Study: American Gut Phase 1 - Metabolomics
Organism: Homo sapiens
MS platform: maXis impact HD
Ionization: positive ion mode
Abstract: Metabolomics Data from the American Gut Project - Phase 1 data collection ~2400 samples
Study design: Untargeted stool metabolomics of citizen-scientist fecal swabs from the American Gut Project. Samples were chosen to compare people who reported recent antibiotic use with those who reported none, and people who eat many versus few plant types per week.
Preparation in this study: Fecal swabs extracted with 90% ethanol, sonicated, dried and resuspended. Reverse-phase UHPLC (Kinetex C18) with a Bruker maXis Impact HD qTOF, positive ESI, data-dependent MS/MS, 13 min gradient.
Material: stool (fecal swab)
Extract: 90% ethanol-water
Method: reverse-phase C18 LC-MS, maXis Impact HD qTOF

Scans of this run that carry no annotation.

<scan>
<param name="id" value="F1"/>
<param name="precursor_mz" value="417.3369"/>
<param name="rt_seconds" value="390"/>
<Mz>107.085 109.100 119.085 121.103 137.059 138.065 161.133 162.066 177.088 189.093 190.099 203.112 207.103 271.149 335.268 397.344 415.351 417.333</Mz>
<RelativeIntensity>5 9 7 6 100 7 7 6 8 8 6 6 11 5 6 8 8 85</RelativeIntensity>
</scan>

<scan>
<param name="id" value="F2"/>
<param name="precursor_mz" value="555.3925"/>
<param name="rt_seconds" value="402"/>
<Mz>133.088 227.201 228.205 255.231 553.285 555.394</Mz>
<RelativeIntensity>3 100 15 4 4 11</RelativeIntensity>
</scan>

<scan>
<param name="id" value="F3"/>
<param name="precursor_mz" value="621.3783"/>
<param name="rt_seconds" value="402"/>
<Mz>147.044 213.164 245.154 245.937 247.933 269.936 287.946 289.943 355.263 356.266 373.275 374.277 393.969 437.340 475.993 477.988 540.006 558.020</Mz>
<RelativeIntensity>6 6 6 9 6 5 5 6 100 26 24 7 6 5 8 7 18 7</RelativeIntensity>
</scan>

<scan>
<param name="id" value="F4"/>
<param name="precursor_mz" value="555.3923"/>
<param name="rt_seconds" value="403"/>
<Mz>227.201 228.204 255.230 257.227 509.368 555.395</Mz>
<RelativeIntensity>100 16 3 3 4 12</RelativeIntensity>
</scan>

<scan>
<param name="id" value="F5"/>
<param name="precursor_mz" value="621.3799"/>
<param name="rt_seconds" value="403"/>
<Mz>147.044 189.163 203.181 245.936 247.931 289.944 331.953 355.263 356.269 373.273 393.968 413.976 437.340 438.342 475.998 477.991 540.008 558.017</Mz>
<RelativeIntensity>22 11 12 19 13 11 13 100 29 33 21 17 27 11 18 14 42 18</RelativeIntensity>
</scan>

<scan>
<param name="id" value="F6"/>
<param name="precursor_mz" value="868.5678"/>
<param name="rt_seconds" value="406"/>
<Mz>89.059 133.085 177.114 255.232 256.236 257.241 639.354 864.617 865.619 868.569</Mz>
<RelativeIntensity>3 1 1 10 11 2 1 5 4 100</RelativeIntensity>
</scan>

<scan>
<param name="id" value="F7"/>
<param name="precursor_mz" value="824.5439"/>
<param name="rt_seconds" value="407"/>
<Mz>89.060 255.232 256.237 257.238 595.330 820.592 821.594 824.543</Mz>
<RelativeIntensity>1 7 7 3 2 4 4 100</RelativeIntensity>
</scan>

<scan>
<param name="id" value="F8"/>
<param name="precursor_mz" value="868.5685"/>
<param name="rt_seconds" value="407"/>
<Mz>89.060 133.088 255.232 256.237 257.240 639.360 864.613 865.618 866.623 868.569</Mz>
<RelativeIntensity>2 2 9 7 2 2 9 4 1 100</RelativeIntensity>
</scan>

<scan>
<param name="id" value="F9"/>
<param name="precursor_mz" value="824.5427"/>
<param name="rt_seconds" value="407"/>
<Mz>133.086 255.232 256.236 257.238 595.330 820.585 821.584 824.544</Mz>
<RelativeIntensity>2 10 7 4 2 6 2 100</RelativeIntensity>
</scan>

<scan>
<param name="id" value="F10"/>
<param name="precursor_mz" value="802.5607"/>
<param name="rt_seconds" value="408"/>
<Mz>89.061 133.087 177.111 255.232 256.236 802.556</Mz>
<RelativeIntensity>6 10 4 100 16 8</RelativeIntensity>
</scan>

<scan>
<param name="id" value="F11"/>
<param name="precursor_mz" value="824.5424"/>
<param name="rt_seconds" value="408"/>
<Mz>87.043 89.059 255.232 256.237 257.238 595.331 803.563 820.525 820.595 821.584 822.536 824.544</Mz>
<RelativeIntensity>1 1 7 4 2 1 1 1 5 3 1 100</RelativeIntensity>
</scan>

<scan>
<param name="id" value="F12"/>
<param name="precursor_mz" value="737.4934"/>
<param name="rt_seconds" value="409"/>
<Mz>735.487 737.494</Mz>
<RelativeIntensity>100 11</RelativeIntensity>
</scan>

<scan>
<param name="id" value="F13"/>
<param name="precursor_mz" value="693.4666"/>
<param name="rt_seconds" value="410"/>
<Mz>691.461 693.467</Mz>
<RelativeIntensity>100 10</RelativeIntensity>
</scan>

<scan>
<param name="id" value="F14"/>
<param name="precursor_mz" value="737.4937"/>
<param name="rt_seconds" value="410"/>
<Mz>735.488 737.493</Mz>
<RelativeIntensity>100 12</RelativeIntensity>
</scan>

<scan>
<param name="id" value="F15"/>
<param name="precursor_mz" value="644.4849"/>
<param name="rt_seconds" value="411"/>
<Mz>89.060 133.086 255.232 256.236 625.453 626.456 642.479 644.484</Mz>
<RelativeIntensity>5 5 100 19 11 4 38 3</RelativeIntensity>
</scan>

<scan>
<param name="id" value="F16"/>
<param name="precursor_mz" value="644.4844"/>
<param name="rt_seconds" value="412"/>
<Mz>89.060 133.086 255.232 256.235 625.453 626.457 642.479 644.487</Mz>
<RelativeIntensity>5 5 100 19 11 4 36 3</RelativeIntensity>
</scan>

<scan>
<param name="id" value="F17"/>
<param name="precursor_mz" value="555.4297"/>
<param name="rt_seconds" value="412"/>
<Mz>255.232 256.235 537.399 538.403 555.430</Mz>
<RelativeIntensity>100 18 11 4 5</RelativeIntensity>
</scan>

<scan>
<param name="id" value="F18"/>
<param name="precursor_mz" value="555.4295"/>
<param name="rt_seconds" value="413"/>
<Mz>255.232 256.236 537.400 538.404 555.430</Mz>
<RelativeIntensity>100 18 14 4 5</RelativeIntensity>
</scan>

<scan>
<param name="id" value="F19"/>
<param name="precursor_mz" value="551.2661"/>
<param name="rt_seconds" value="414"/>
<Mz>255.232 256.236 435.219 537.400 551.265</Mz>
<RelativeIntensity>100 10 3 14 36</RelativeIntensity>
</scan>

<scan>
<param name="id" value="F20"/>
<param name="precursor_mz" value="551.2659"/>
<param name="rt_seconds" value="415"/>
<Mz>255.232 256.234 393.208 407.192 407.222 409.238 421.202 422.207 435.218 436.221 450.242 451.251 463.212 509.255 510.258 523.270 537.401 551.266</Mz>
<RelativeIntensity>91 7 3 3 6 5 7 3 9 4 3 4 9 7 4 7 13 100</RelativeIntensity>
</scan>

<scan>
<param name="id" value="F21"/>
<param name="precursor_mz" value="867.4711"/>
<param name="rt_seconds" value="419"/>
<Mz>135.118 201.161 227.197 494.492 507.347 567.372 568.373 627.385 687.400 688.404 747.440 805.476 807.444 808.450 863.489 864.476 865.494 867.474</Mz>
<RelativeIntensity>7 6 5 6 6 10 9 6 8 5 15 5 22 6 6 11 24 100</RelativeIntensity>
</scan>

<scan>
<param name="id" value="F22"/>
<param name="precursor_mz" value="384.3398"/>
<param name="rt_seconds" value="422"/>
<Mz>95.082 100.076 118.062 127.111 132.098 139.114 195.129 252.271 256.163 264.267 265.274 339.247 340.337 341.344 346.827 348.325 364.294 366.337</Mz>
<RelativeIntensity>8 19 12 21 7 8 10 17 8 100 11 9 7 7 10 9 8 43</RelativeIntensity>
</scan>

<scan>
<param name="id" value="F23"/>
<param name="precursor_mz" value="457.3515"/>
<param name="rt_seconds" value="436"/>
<Mz>115.052 135.118 149.097 165.093 179.141 191.180 203.179 205.129 243.231 307.265 308.266 409.350 411.279 413.349 441.312 455.313 455.349 457.349</Mz>
<RelativeIntensity>3 5 7 15 3 3 3 3 3 9 3 5 3 6 3 4 3 100</RelativeIntensity>
</scan>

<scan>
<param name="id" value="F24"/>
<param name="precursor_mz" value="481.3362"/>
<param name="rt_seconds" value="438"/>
<Mz>85.102 89.060 133.085 134.086 154.121 175.139 177.112 265.158 283.262 284.265 285.267 293.213 365.271</Mz>
<RelativeIntensity>6 27 20 4 6 3 12 3 100 26 3 4 3</RelativeIntensity>
</scan>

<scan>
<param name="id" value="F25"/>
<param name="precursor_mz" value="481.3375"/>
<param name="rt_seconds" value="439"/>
<Mz>87.043 89.058 117.093 131.068 132.039 133.084 154.126 175.095 177.110 221.138 239.146 278.217 283.181 283.263 284.266 298.170 323.250 479.347</Mz>
<RelativeIntensity>5 17 4 4 4 29 9 6 6 8 4 4 5 100 29 4 9 4</RelativeIntensity>
</scan>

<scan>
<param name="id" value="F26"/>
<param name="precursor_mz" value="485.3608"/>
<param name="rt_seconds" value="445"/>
<Mz>77.058 89.059 154.124 176.084 184.172 188.163 191.154 247.248 269.226 309.280 310.282 336.320 365.273 423.333 426.291 466.041 483.369 485.360</Mz>
<RelativeIntensity>3 3 10 3 3 3 3 3 3 4 5 7 7 3 3 3 3 100</RelativeIntensity>
</scan>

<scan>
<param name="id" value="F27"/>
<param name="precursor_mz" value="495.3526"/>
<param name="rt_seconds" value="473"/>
<Mz>87.045 89.059 109.102 133.087 165.167 177.110 197.083 199.134 221.147 227.209 267.272 303.213 311.235 311.295 312.298 313.333 340.324 493.346</Mz>
<RelativeIntensity>4 15 3 14 4 15 4 9 8 4 3 3 5 100 23 4 3 5</RelativeIntensity>
</scan>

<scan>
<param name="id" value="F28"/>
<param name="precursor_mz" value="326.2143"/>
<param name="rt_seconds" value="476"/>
<Mz>111.123 125.025 136.021 138.040 150.037 152.051 160.120 164.052 266.192 276.175 277.193 280.298 294.188 295.196 296.188 310.312 312.199 326.215</Mz>
<RelativeIntensity>10 10 18 18 21 27 10 11 65 49 18 11 98 8 9 20 10 100</RelativeIntensity>
</scan>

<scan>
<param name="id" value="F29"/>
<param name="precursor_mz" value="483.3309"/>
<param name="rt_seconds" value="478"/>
<Mz>81.071 85.102 113.129 154.124 169.197 201.167 211.127 217.186 305.109 311.295 313.284 328.157 423.355 436.371 466.290 481.355 481.453 483.330</Mz>
<RelativeIntensity>9 11 7 12 4 4 4 4 4 4 5 5 4 5 6 4 4 100</RelativeIntensity>
</scan>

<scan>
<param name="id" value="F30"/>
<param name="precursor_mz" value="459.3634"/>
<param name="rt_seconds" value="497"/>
<Mz>109.099 120.083 121.101 133.101 135.119 137.103 147.117 173.132 175.148 189.036 206.071 283.259 311.290 349.253 401.332 438.383 457.281 459.361</Mz>
<RelativeIntensity>60 97 68 76 81 46 66 49 97 45 46 54 45 55 44 64 72 100</RelativeIntensity>
</scan>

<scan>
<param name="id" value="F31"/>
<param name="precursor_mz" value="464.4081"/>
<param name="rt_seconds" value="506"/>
<Mz>139.075 154.123 155.125 445.369 464.411</Mz>
<RelativeIntensity>6 100 12 5 21</RelativeIntensity>
</scan>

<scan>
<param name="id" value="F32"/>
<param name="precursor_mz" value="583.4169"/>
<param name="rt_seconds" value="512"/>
<Mz>107.088 121.102 143.086 145.102 147.114 157.104 159.119 167.105 171.118 183.120 197.131 221.151 227.206 352.238 491.354 558.018 581.402 583.417</Mz>
<RelativeIntensity>18 25 32 32 17 15 30 16 26 17 18 17 18 24 33 27 26 100</RelativeIntensity>
</scan>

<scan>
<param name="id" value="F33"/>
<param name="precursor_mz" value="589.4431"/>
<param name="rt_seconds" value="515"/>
<Mz>83.088 99.081 115.075 115.111 116.117 117.092 118.094 173.155 175.134 233.173 234.178 291.216 310.311 348.257 349.256 366.265 558.025 586.042</Mz>
<RelativeIntensity>9 13 13 50 11 100 11 50 38 21 10 12 10 17 11 17 10 11</RelativeIntensity>
</scan>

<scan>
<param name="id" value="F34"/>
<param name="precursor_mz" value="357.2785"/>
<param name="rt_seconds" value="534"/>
<Mz>83.087 95.075 121.101 133.102 147.119 161.135 173.103 189.171 195.141 204.181 209.154 215.181 221.139 229.195 263.207 283.201 338.359 357.276</Mz>
<RelativeIntensity>12 11 17 18 13 17 18 13 12 12 15 12 12 11 14 13 14 100</RelativeIntensity>
</scan>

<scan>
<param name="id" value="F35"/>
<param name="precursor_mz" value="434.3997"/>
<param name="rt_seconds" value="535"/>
<Mz>98.984 116.996 154.123 166.122 267.170 434.400</Mz>
<RelativeIntensity>64 5 24 3 2 100</RelativeIntensity>
</scan>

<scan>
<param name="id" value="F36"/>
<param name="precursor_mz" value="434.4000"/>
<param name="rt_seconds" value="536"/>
<Mz>98.984 116.996 154.123 155.126 166.124 434.400</Mz>
<RelativeIntensity>66 5 33 4 3 100</RelativeIntensity>
</scan>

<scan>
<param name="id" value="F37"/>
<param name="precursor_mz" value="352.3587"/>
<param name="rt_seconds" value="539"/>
<Mz>99.115 124.082 124.108 152.120 181.160 185.130 189.166 208.107 215.188 267.176 292.291 310.237 312.323 314.327 322.237 349.711 350.341 352.357</Mz>
<RelativeIntensity>1 2 1 2 1 1 1 2 1 1 1 1 1 1 2 1 10 100</RelativeIntensity>
</scan>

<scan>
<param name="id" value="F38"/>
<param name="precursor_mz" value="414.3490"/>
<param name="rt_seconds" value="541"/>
<Mz>123.082 150.068 151.076 152.081 164.081 165.094 177.089 189.091 191.107 205.121 311.299 412.284 414.349</Mz>
<RelativeIntensity>5 17 50 7 2 3 2 3 15 2 2 2 100</RelativeIntensity>
</scan>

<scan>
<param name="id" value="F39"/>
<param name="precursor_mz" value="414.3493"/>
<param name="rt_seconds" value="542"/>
<Mz>81.070 119.086 123.082 150.068 151.075 152.080 165.091 175.078 177.091 191.107 192.113 205.123 412.344 414.350</Mz>
<RelativeIntensity>3 2 2 12 64 10 3 4 4 12 2 4 3 100</RelativeIntensity>
</scan>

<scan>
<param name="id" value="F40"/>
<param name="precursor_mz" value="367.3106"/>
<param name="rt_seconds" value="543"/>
<Mz>99.047 130.065 137.128 158.082 171.093 172.099 173.108 185.113 186.112 187.122 188.129 191.181 199.122 201.167 213.138 279.280 365.359 367.311</Mz>
<RelativeIntensity>2 2 2 6 2 4 5 5 14 64 8 2 4 4 3 2 10 100</RelativeIntensity>
</scan>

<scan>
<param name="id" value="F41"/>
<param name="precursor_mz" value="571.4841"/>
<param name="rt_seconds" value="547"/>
<Mz>117.092 154.126 166.124 208.131 222.152 376.356 377.367 400.358 418.369 419.371 532.504 550.516 553.470 554.482 568.529 569.394 569.538 571.480</Mz>
<RelativeIntensity>12 8 37 9 5 26 9 6 100 38 6 7 8 6 12 5 8 78</RelativeIntensity>
</scan>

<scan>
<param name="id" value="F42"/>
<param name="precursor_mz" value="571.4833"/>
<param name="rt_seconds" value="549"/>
<Mz>149.103 154.125 166.124 227.201 282.279 283.281 376.359 400.357 418.367 419.370 532.511 550.521 551.532 568.527 568.574 569.434 569.537 571.485</Mz>
<RelativeIntensity>7 17 41 7 17 7 21 11 99 26 11 18 8 36 13 8 14 100</RelativeIntensity>
</scan>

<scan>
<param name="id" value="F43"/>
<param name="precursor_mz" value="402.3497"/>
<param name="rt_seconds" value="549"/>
<Mz>111.044 121.066 123.044 136.052 137.060 138.067 139.071 149.061 149.097 150.068 151.075 162.067 163.075 177.091 178.095 191.109 192.113 402.349</Mz>
<RelativeIntensity>1 2 1 8 23 11 1 1 1 5 1 1 2 23 2 1 1 100</RelativeIntensity>
</scan>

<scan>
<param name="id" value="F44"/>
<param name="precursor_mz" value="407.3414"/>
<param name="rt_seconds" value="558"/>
<Mz>83.087 107.086 122.091 145.070 172.099 173.106 174.117 186.119 187.121 188.126 189.128 199.123 250.158 278.086 281.226 392.317 405.375 407.341</Mz>
<RelativeIntensity>2 2 2 2 4 3 2 9 30 4 2 8 2 3 2 2 19 100</RelativeIntensity>
</scan>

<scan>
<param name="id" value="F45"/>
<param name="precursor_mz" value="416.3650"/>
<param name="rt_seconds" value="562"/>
<Mz>122.074 123.081 149.097 150.068 151.076 152.081 164.081 177.093 191.106 205.124 416.365</Mz>
<RelativeIntensity>2 4 3 17 72 9 2 5 16 4 100</RelativeIntensity>
</scan>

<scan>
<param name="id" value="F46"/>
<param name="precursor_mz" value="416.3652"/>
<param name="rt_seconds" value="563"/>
<Mz>123.080 150.068 151.076 152.080 164.083 177.092 191.107 192.110 205.122 416.365</Mz>
<RelativeIntensity>2 13 56 9 3 3 14 2 2 100</RelativeIntensity>
</scan>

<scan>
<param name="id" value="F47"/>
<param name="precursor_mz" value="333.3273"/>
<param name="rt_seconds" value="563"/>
<Mz>103.050 121.100 122.083 123.092 123.119 137.093 149.106 163.125 166.914 198.153 208.135 247.115 259.174 318.294 319.309 330.327 331.263 333.327</Mz>
<RelativeIntensity>2 1 2 22 1 2 2 3 1 1 1 1 1 1 2 1 1 100</RelativeIntensity>
</scan>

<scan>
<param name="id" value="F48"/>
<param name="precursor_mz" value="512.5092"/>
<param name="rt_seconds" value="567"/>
<Mz>159.093 160.076 177.102 228.233 242.248 252.269 256.262 266.284 270.280 284.295 288.292 302.304 476.483 494.494 495.438 495.498 496.506 512.504</Mz>
<RelativeIntensity>8 13 8 11 9 9 3 11 17 17 3 5 7 90 4 30 4 100</RelativeIntensity>
</scan>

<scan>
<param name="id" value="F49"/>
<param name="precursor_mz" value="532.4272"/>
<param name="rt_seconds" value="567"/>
<Mz>83.089 119.087 165.090 187.125 199.123 225.138 236.229 250.254 262.254 264.271 280.262 379.305 382.335 429.360 518.494 529.422 530.435 532.422</Mz>
<RelativeIntensity>15 8 69 17 9 10 10 13 92 10 21 11 9 11 24 10 29 100</RelativeIntensity>
</scan>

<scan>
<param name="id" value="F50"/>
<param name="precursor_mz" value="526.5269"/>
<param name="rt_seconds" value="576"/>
<Mz>238.252 242.247 250.253 251.253 252.268 254.286 264.269 265.274 268.262 282.281 284.296 488.482 490.499 506.495 507.497 508.511 509.511 524.505</Mz>
<RelativeIntensity>12 8 41 10 16 8 100 28 21 18 13 7 8 74 37 39 21 9</RelativeIntensity>
</scan>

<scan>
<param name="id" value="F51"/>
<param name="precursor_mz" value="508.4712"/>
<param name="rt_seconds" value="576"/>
<Mz>95.088 154.095 154.122 155.126 238.250 242.254 250.256 252.274 264.271 265.272 268.265 282.282 286.266 300.281 488.480 492.484 506.499 508.474</Mz>
<RelativeIntensity>6 7 100 14 11 7 21 10 43 7 12 23 13 7 9 7 24 16</RelativeIntensity>
</scan>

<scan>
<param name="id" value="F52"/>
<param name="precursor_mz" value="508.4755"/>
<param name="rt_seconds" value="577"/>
<Mz>154.121 155.126 187.227 203.159 237.809 242.251 250.257 256.260 264.269 265.269 268.272 340.292 377.368 490.455 492.479 494.501 505.381 506.441</Mz>
<RelativeIntensity>100 15 4 5 4 6 7 7 10 4 7 4 4 8 7 5 5 5</RelativeIntensity>
</scan>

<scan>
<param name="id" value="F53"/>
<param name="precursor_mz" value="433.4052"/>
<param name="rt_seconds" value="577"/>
<Mz>97.027 98.985 111.039 116.993 137.098 137.133 157.098 165.095 166.096 176.078 220.136 283.279 399.369 416.252 430.379 431.247 431.383 433.403</Mz>
<RelativeIntensity>6 87 14 14 8 10 8 28 12 7 7 6 6 10 23 6 47 100</RelativeIntensity>
</scan>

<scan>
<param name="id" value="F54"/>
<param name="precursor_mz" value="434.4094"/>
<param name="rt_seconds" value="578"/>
<Mz>85.100 98.985 111.044 116.993 136.087 141.165 164.081 165.092 166.095 167.100 206.125 267.170 416.464 431.385 432.388 434.410</Mz>
<RelativeIntensity>8 100 11 8 3 4 4 26 24 7 6 3 3 13 28 59</RelativeIntensity>
</scan>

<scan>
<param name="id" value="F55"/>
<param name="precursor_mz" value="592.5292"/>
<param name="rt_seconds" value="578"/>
<Mz>97.101 108.083 118.047 133.084 137.107 140.067 176.149 177.058 227.199 231.073 256.240 310.307 310.336 313.268 561.341 589.429 589.464 592.526</Mz>
<RelativeIntensity>5 4 5 4 4 5 5 11 5 5 7 8 5 5 5 9 8 100</RelativeIntensity>
</scan>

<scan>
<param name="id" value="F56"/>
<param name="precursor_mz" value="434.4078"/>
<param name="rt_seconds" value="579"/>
<Mz>85.102 98.984 116.996 121.065 150.104 152.085 153.080 164.125 165.091 166.094 167.097 192.112 253.177 307.382 415.258 431.382 432.387 434.405</Mz>
<RelativeIntensity>15 100 8 5 5 4 4 5 68 34 29 4 4 7 6 35 58 45</RelativeIntensity>
</scan>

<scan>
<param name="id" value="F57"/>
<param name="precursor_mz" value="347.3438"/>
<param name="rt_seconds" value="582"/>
<Mz>96.089 109.072 119.075 137.110 138.115 174.022 179.143 180.153 191.154 209.123 287.098 288.245 305.276 331.300 332.288 347.341</Mz>
<RelativeIntensity>3 4 3 10 4 2 5 5 3 5 3 2 4 4 3 100</RelativeIntensity>
</scan>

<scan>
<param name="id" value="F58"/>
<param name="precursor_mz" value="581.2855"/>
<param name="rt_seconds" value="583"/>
<Mz>125.104 214.149 264.273 276.283 283.266 285.228 305.148 357.284 447.300 451.358 452.360 453.365 454.373 578.443 578.574 579.362 579.474 579.607</Mz>
<RelativeIntensity>6 6 10 6 7 7 6 6 7 7 100 20 12 10 6 7 6 6</RelativeIntensity>
</scan>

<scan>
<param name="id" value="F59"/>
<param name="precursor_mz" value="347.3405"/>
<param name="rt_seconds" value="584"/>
<Mz>109.074 139.117 142.080 175.827 178.130 178.151 179.147 206.175 290.101 304.983 332.320 345.156 345.208 345.235 345.330 345.760 347.342</Mz>
<RelativeIntensity>6 3 1 3 1 1 1 2 2 2 3 2 3 3 3 2 100</RelativeIntensity>
</scan>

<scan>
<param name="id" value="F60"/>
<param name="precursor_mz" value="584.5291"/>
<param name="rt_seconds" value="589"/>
<Mz>151.149 252.271 253.270 270.276 271.283 280.304 298.307 340.329 506.491 524.505 525.504 526.503 558.017 566.521 567.534 568.566 569.489 582.545</Mz>
<RelativeIntensity>5 16 5 24 5 12 12 6 9 100 33 6 8 43 16 6 6 9</RelativeIntensity>
</scan>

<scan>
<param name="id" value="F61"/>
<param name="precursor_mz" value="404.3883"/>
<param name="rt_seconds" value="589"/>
<Mz>105.896 117.078 137.094 138.133 149.134 154.120 166.122 186.108 187.119 241.173 269.111 274.079 299.092 350.990 384.382 401.749 402.278 404.391</Mz>
<RelativeIntensity>9 5 5 6 6 4 49 5 11 6 4 4 4 5 5 4 8 100</RelativeIntensity>
</scan>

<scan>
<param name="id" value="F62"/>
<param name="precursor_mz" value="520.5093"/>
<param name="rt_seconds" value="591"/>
<Mz>154.124 236.235 252.272 253.280 264.228 264.269 265.272 268.263 282.280 283.282 502.492 503.509 506.494 517.324 520.506</Mz>
<RelativeIntensity>6 4 6 3 4 100 21 4 17 3 11 3 3 3 52</RelativeIntensity>
</scan>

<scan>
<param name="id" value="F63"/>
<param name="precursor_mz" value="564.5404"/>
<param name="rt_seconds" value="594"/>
<Mz>208.205 209.211 226.217 252.270 264.268 265.270 282.282 283.283 296.301 310.309 327.340 528.509 546.525 547.538 550.516 561.327 561.506 562.340</Mz>
<RelativeIntensity>76 12 13 19 58 23 24 10 11 14 10 19 100 32 18 46 15 9</RelativeIntensity>
</scan>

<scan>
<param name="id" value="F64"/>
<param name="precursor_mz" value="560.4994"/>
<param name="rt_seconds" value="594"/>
<Mz>128.066 208.208 226.216 252.266 264.271 282.280 300.273 310.311 340.309 477.651 507.213 515.312 516.392 516.507 525.294 528.510 546.532 557.517</Mz>
<RelativeIntensity>9 100 20 10 67 28 13 18 12 11 14 15 11 20 12 18 43 10</RelativeIntensity>
</scan>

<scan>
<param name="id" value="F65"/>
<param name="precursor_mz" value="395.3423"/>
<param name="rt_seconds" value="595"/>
<Mz>137.095 159.088 170.057 185.108 186.114 187.123 188.133 199.121 200.131 203.129 213.137 379.291 379.840 380.323 381.321 393.211 393.398 395.343</Mz>
<RelativeIntensity>2 2 2 4 6 36 6 3 4 3 3 2 2 3 5 11 2 100</RelativeIntensity>
</scan>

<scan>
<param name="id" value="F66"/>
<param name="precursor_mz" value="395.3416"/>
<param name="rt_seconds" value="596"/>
<Mz>169.075 172.099 185.114 186.115 187.123 188.129 199.126 200.131 201.130 213.138 214.143 303.034 311.271 351.280 380.318 381.349 393.210 395.343</Mz>
<RelativeIntensity>2 2 2 8 40 7 11 5 2 3 3 2 2 2 5 2 15 100</RelativeIntensity>
</scan>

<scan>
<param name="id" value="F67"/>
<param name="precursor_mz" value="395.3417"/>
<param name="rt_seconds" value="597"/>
<Mz>172.103 183.094 185.104 186.114 187.124 188.125 197.108 199.122 200.129 213.137 299.168 378.375 380.320 382.395 393.205 393.301 393.381 395.343</Mz>
<RelativeIntensity>3 2 2 8 37 4 3 3 7 5 2 2 4 2 4 2 2 100</RelativeIntensity>
</scan>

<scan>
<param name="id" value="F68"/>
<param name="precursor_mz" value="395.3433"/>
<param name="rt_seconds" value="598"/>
<Mz>171.090 172.099 173.097 185.108 186.112 186.918 187.123 188.126 197.108 199.124 200.128 213.140 280.314 381.322 382.338 393.210 395.342</Mz>
<RelativeIntensity>3 5 2 2 2 2 42 6 2 10 2 4 2 2 1 13 100</RelativeIntensity>
</scan>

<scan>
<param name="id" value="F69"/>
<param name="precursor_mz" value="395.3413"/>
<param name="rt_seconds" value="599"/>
<Mz>170.081 172.100 174.113 186.115 187.123 188.127 199.124 200.133 213.136 380.318 381.330 393.207 395.343</Mz>
<RelativeIntensity>1 2 2 7 45 6 5 5 4 2 2 5 100</RelativeIntensity>
</scan>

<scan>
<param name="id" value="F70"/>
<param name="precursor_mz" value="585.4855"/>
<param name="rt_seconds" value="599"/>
<Mz>163.146 179.178 235.118 268.295 269.936 280.311 298.318 340.318 433.351 521.438 557.998 559.857 566.525 567.456 567.555 582.543 583.396 585.486</Mz>
<RelativeIntensity>25 14 12 19 15 13 21 25 14 19 18 14 19 13 18 18 17 100</RelativeIntensity>
</scan>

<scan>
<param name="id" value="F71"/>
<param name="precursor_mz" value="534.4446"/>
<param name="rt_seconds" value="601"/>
<Mz>186.113 187.125 188.127 264.272 282.283 283.278 351.230 368.315 381.329 382.326 383.341 520.514 531.348 531.392 532.399 532.469 532.508 534.440</Mz>
<RelativeIntensity>16 27 7 16 9 9 6 8 26 6 20 7 11 9 8 6 8 100</RelativeIntensity>
</scan>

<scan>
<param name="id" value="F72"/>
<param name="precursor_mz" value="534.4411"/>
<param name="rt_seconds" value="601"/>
<Mz>186.113 187.122 188.126 197.107 199.125 200.130 264.268 265.273 282.282 368.311 381.329 383.345 384.350 531.318 531.380 532.386 532.505 534.442</Mz>
<RelativeIntensity>8 15 4 9 6 7 30 6 6 4 15 33 10 7 4 5 10 100</RelativeIntensity>
</scan>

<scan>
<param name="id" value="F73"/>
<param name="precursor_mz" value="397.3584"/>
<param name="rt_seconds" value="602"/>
<Mz>171.092 172.099 173.109 174.114 185.109 186.116 187.124 188.126 199.123 200.133 213.139 382.335 395.340 397.358</Mz>
<RelativeIntensity>1 2 1 1 1 4 27 4 5 1 2 2 2 100</RelativeIntensity>
</scan>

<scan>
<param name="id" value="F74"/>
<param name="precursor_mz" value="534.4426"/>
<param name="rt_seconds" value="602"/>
<Mz>186.114 187.123 199.120 200.132 252.265 264.269 282.277 368.318 369.323 381.326 382.330 383.344 384.347 531.325 532.348 532.464 532.515 534.441</Mz>
<RelativeIntensity>10 17 3 4 3 11 3 4 3 22 6 18 5 3 3 3 4 100</RelativeIntensity>
</scan>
